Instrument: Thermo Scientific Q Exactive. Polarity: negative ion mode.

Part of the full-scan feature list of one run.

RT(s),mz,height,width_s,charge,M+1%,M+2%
241,243.124,7.4e5,10,1,14,-
241,185.046,3.7e5,17,-,-,-
241,239.129,3.2e5,5,-,-,-
241,297.135,2.8e5,7,-,-,-
241,211.134,2.8e5,5,-,-,-
241,369.301,2.4e5,6,-,-,-
241,335.127,2.1e5,5,-,-,-
241,303.109,2.0e5,12,-,-,-
241,95.025,1.2e6,4,-,-,-
241,199.134,5.3e5,5,-,-,-
241,213.077,4.2e5,15,-,-,-
241,233.103,4.1e5,20,-,-,-
241,227.129,3.1e5,7,-,-,-
241,762.509,2.6e5,7,1,53,-
241,169.051,2.3e5,21,-,-,-
241,199.061,2.3e5,16,-,-,-
241,203.056,2.2e5,19,-,-,-
241,153.092,1.8e5,9,-,-,-
241,293.080,1.8e5,16,-,-,-
241,339.086,1.8e5,5,-,-,-
242,231.088,7.3e5,19,1,12,-
242,185.082,3.5e5,16,-,-,-
242,201.113,2.5e5,14,-,-,-
242,269.080,1.9e5,10,-,-,-
242,840.533,9.0e5,7,1,54,-
242,840.577,5.6e5,5,1,54,15
242,136.892,4.6e5,15,-,-,-
242,334.252,4.4e5,5,1,23,34
242,864.577,3.5e5,5,1,57,-
242,145.014,3.4e5,18,-,-,-
242,134.895,1.4e6,17,-,-,-
242,818.530,6.5e5,7,1,44,-
242,333.112,5.2e5,5,1,20,33
242,245.103,4.8e5,107,-,-,-
242,844.566,4.2e5,7,-,-,-
242,183.066,2.6e5,21,-,-,-
242,498.325,1.9e5,5,-,-,-
243,135.895,1.8e5,13,-,-,-
243,842.537,3.3e5,7,-,-,-
243,313.100,2.5e5,5,-,-,-
244,426.186,3.0e5,6,1,26,33
244,106.041,2.8e5,3,-,-,-
245,845.569,2.2e5,8,1,80,-
245,792.533,8.4e5,7,1,52,41
246,203.093,2.6e5,17,-,-,-
248,405.914,2.3e5,4,1,35,-
249,98.967,1.5e6,31,-,-,-
249,444.141,6.2e5,26,-,-,-
249,886.298,2.1e5,8,-,-,-
249,974.275,2.1e5,11,1,69,-
249,478.121,1.0e6,30,1,28,61
249,187.098,4.6e5,37,-,-,-
249,406.428,3.7e5,5,1,28,-
250,71.014,9.2e5,38,-,-,-
250,159.067,4.7e5,21,-,-,-
250,218.104,4.0e5,29,-,-,-
250,885.296,3.2e5,7,-,-,-
250,378.132,2.9e5,27,-,-,-
250,887.294,2.4e5,8,-,-,-
250,445.145,1.8e5,11,-,-,-
250,849.319,6.3e5,11,1,60,43
250,535.118,4.1e5,33,1,34,-
250,405.907,3.7e5,7,-,-,-
250,976.273,3.1e5,11,1,54,51
250,83.050,2.2e5,45,-,-,-
250,531.124,1.3e6,33,1,31,98
250,586.125,4.9e5,32,-,-,-
250,584.128,3.5e5,33,-,-,-
250,588.122,2.4e5,31,1,33,-
251,406.422,2.7e5,6,-,-,-
252,534.125,3.5e5,31,-,-,-
254,106.041,2.3e5,3,-,-,-
254,405.901,2.2e5,3,1,26,-
265,157.051,9.0e5,42,-,-,-
265,159.067,2.8e5,6,-,-,-
267,127.017,2.0e5,6,-,-,-
267,406.430,2.3e5,3,-,-,-
269,146.025,2.9e5,59,-,-,-
269,406.423,1.9e5,3,-,-,-
270,185.118,4.0e5,21,1,12,-
271,127.017,1.9e5,9,-,-,-
273,106.041,3.4e5,1,-,-,-
273,159.066,2.6e5,4,-,-,-
275,159.066,1.9e5,3,-,-,-
277,159.066,2.3e5,3,-,-,-
280,213.114,1.8e5,30,-,-,-
281,159.066,1.8e5,4,-,-,-
284,106.041,3.8e5,2,-,-,-
287,159.066,2.1e5,5,-,-,-
291,330.919,2.8e5,108,-,-,-
292,106.041,3.3e5,1,-,-,-
293,159.066,1.8e5,5,-,-,-
295,159.067,1.9e5,5,-,-,-
298,106.041,2.3e5,2,-,-,-
301,171.103,1.1e6,21,1,11,-
314,199.098,3.5e5,51,-,-,-
329,98.949,3.3e5,23,-,-,-
330,514.285,3.4e5,45,-,-,-
338,106.041,2.6e5,1,-,-,-
339,838.506,1.9e5,12,-,-,-
